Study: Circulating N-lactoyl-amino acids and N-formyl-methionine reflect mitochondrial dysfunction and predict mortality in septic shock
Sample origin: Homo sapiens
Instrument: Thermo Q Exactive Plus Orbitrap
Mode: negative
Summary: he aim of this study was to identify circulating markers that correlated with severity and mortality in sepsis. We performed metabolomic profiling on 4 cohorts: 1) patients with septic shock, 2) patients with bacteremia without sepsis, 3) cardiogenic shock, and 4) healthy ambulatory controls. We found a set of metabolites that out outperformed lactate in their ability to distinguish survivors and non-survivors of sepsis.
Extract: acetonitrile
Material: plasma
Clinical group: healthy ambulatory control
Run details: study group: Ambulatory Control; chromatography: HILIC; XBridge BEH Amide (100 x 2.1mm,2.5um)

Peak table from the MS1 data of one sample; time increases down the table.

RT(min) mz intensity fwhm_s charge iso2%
4.82 105.019 1.3e5 4 - -
4.82 317.114 1.2e5 6 - -
4.82 122.025 1.2e5 25 - -
4.82 171.066 7.7e4 9 - -
4.82 154.051 6.1e4 12 - -
4.82 159.066 5.7e4 7 - -
4.82 307.084 5.3e4 25 - -
4.82 84.029 4.4e4 49 - -
4.82 204.088 4.2e4 15 - -
4.82 122.033 4.1e4 19 - -
4.82 240.994 4.0e4 11 - -
4.82 154.037 3.5e4 25 - -
4.84 534.050 4.1e5 4 - -
4.84 339.092 2.9e5 8 - -
4.84 333.057 8.2e4 5 - -
4.84 278.981 7.6e4 14 - -
4.84 280.084 6.7e4 11 - -
4.84 200.986 6.5e4 16 - -
4.84 343.995 5.9e4 20 - -
4.84 135.971 4.3e4 43 - -
4.84 373.044 3.6e4 12 - -
4.86 476.025 3.4e5 5 - -
4.86 296.135 3.0e5 6 - -
4.86 156.064 1.1e5 7 - -
4.86 345.003 9.3e4 6 - -
4.86 197.082 9.0e4 11 - -
4.86 327.064 8.9e4 5 - -
4.86 379.069 8.6e4 11 - -
4.86 261.055 7.6e4 5 - -
4.86 106.041 6.7e4 50 - -
4.86 217.038 5.4e4 5 - -
4.86 191.108 5.2e4 9 - -
4.86 136.007 4.5e4 5 - -
4.86 282.034 4.4e4 21 - -
4.86 205.052 3.8e4 12 - -
4.86 171.020 3.8e4 45 - -
4.88 103.040 7.1e5 25 - -
4.88 307.047 7.0e5 6 - -
4.88 85.005 6.2e5 7 - -
4.88 198.075 5.8e5 7 1 -
4.88 97.041 4.1e5 33 1 -
4.88 156.053 2.4e5 14 - -
4.88 192.030 2.2e5 14 - -
4.88 564.997 1.9e5 6 - -
4.88 257.078 1.4e5 5 - -
4.88 255.133 1.0e5 5 - -
4.88 397.116 9.4e4 14 - -
4.88 118.918 7.6e4 16 - -
4.88 137.892 7.3e4 8 - -
4.88 132.868 6.7e4 8 - -
4.88 80.965 5.7e4 8 - -
4.88 580.971 5.4e4 6 - -
4.88 579.058 5.4e4 5 - -
4.88 200.969 5.3e4 6 - -
4.88 711.994 5.2e4 5 - -
4.88 204.981 4.9e4 5 - -
4.88 84.046 4.8e4 5 - -
4.88 94.005 4.6e4 15 - -
4.88 365.090 4.6e4 9 - -
4.88 214.049 4.0e4 8 - -
4.88 167.021 4.0e4 8 - -
4.88 140.962 3.3e4 42 - -
4.88 123.020 3.1e4 36 - -
4.90 521.033 5.7e5 6 - -
4.90 499.052 5.2e5 6 - -
4.90 418.001 4.4e5 8 - -
4.90 125.007 4.1e5 18 - -
4.90 543.015 3.6e5 6 - -
4.90 227.961 2.9e5 7 - -
4.90 286.978 2.6e5 8 - -
4.90 125.004 2.0e5 8 - -
4.90 646.048 1.7e5 6 - -
4.90 396.019 1.6e5 5 - -
4.90 119.976 1.5e5 7 - -
4.90 771.063 1.4e5 5 - -
4.90 275.032 1.4e5 7 - -
4.90 174.077 9.2e4 7 - -
4.90 189.040 9.2e4 7 - -
4.90 334.095 8.3e4 8 - -
4.90 351.074 7.7e4 11 - -
4.90 345.097 7.0e4 6 - -
4.90 285.096 5.4e4 6 - -
4.90 106.981 5.4e4 9 - -
4.90 132.020 4.4e4 50 - -
4.90 297.973 4.1e4 5 - -
4.92 158.046 3.4e5 7 - -
4.92 417.155 2.3e5 6 - -
4.92 175.018 1.5e5 7 - -
4.92 423.175 1.5e5 6 - -
4.92 185.057 1.3e5 7 - -
4.92 482.124 1.0e5 5 - -
4.92 668.030 9.7e4 6 - -
4.92 326.109 7.6e4 12 - -
4.92 150.017 6.6e4 8 - -
4.92 102.064 6.2e4 49 - -
4.92 690.012 5.8e4 5 - -
4.92 316.045 5.5e4 12 - -
4.92 433.975 5.4e4 6 - -
4.92 326.041 5.3e4 5 - -
4.92 558.989 4.8e4 5 - -
4.92 211.098 3.9e4 8 - -
4.92 286.060 3.6e4 5 - -
4.92 141.092 3.6e4 30 - -
4.94 255.088 5.6e5 11 1 -
4.94 292.140 5.0e5 13 1 -
4.94 298.160 3.8e5 13 - -
4.94 357.111 2.6e5 7 - -
4.94 164.000 1.8e5 8 - -
4.94 123.963 1.5e5 7 - -
4.94 172.098 9.9e4 16 - -
4.94 338.110 5.9e4 11 - -
4.94 310.997 4.1e4 5 - -
4.96 130.051 5.7e5 7 - -
4.96 452.138 2.2e5 5 - -
4.96 208.985 2.0e5 6 - -
4.96 334.082 1.0e5 8 - -
4.96 353.007 6.9e4 8 - -
4.96 157.994 3.1e4 5 - -
4.98 87.009 5.2e5 43 - -
4.98 181.966 4.6e5 12 - -
4.98 102.056 2.9e5 7 - -
4.98 292.073 2.4e5 6 - -
4.98 183.963 1.6e5 11 - -
4.98 158.119 1.1e5 5 - -
4.98 194.026 6.3e4 12 - -
4.98 123.056 5.8e4 7 - -
4.98 132.946 4.5e4 14 - -
5.00 144.067 4.1e5 7 - -
5.00 299.089 4.1e5 6 - -
5.00 349.126 2.1e5 9 - -
5.00 247.041 1.5e5 8 - -
5.00 239.991 1.4e5 5 - -
5.00 118.970 1.4e5 5 - -
5.00 213.114 1.1e5 8 - -
5.00 288.014 1.1e5 6 - -
5.00 202.109 6.2e4 5 - -
5.00 210.038 4.8e4 11 - -
5.02 206.011 5.5e5 12 - -
5.02 245.043 4.9e5 7 - -
5.02 116.973 3.4e5 7 - -
5.02 142.051 2.9e5 12 - -
5.02 160.062 1.9e5 9 - -
5.02 355.146 1.6e5 9 - -
5.02 193.018 1.6e5 8 - -
5.04 187.073 5.8e5 6 - -
5.04 146.082 5.4e5 7 - -
5.04 202.072 4.6e5 6 - -
5.04 129.019 4.4e5 26 - -
5.04 360.097 2.9e5 8 - -
5.04 124.011 2.9e5 16 - -
5.04 278.062 2.6e5 6 - -
5.04 261.029 2.6e5 8 - -
5.04 264.035 2.4e5 8 - -
5.04 360.066 1.2e5 5 - -
5.04 262.070 1.0e5 7 - -
5.06 219.046 7.0e5 7 - -
5.06 175.072 6.9e5 6 - -
5.06 314.119 6.9e5 13 - -
5.06 291.103 5.9e5 9 - -
5.06 299.136 4.2e5 6 - -
5.06 370.182 3.3e5 9 - -
5.06 305.023 3.1e5 15 - -
5.06 132.067 2.9e5 6 - -
5.06 353.157 2.6e5 6 - -
5.06 326.146 2.2e5 8 - -
5.06 147.030 2.2e5 25 - -
5.06 314.156 2.2e5 5 - -
5.06 243.062 2.0e5 5 - -
5.06 302.155 1.8e5 9 - -
5.06 308.135 1.7e5 3 - -
5.06 115.053 1.5e5 7 - -
5.06 332.166 1.5e5 5 - -
5.06 124.024 1.4e5 5 - -
5.06 362.122 1.4e5 5 - -
5.06 160.025 1.2e5 15 - -
5.06 181.950 9.3e4 6 - -
5.06 286.017 8.9e4 6 - -
5.06 264.088 8.8e4 7 - -
5.06 387.026 7.3e4 7 - -
5.08 73.020 4.6e5 6 - -
5.08 176.039 4.6e5 6 - -
5.08 272.098 3.3e5 12 - -
5.08 124.003 3.1e5 8 - -
5.08 253.081 2.9e5 7 - -
5.08 112.017 2.9e5 5 - -
5.08 296.135 2.9e5 7 - -
5.08 217.021 2.9e5 10 - -
5.08 217.019 2.8e5 14 - -
5.08 356.102 2.8e5 5 - -
5.08 89.022 2.3e5 8 - -
5.08 309.102 2.1e5 18 - -
5.08 356.158 2.0e5 5 - -
5.08 189.077 1.8e5 6 - -
5.08 199.098 1.3e5 6 - -
5.08 359.177 1.3e5 5 - -
5.08 147.040 1.2e5 13 - -
5.08 263.013 1.1e5 12 - -
5.08 161.009 9.8e4 20 - -
5.08 201.113 9.0e4 7 - -
5.10 122.045 7.1e5 9 - -
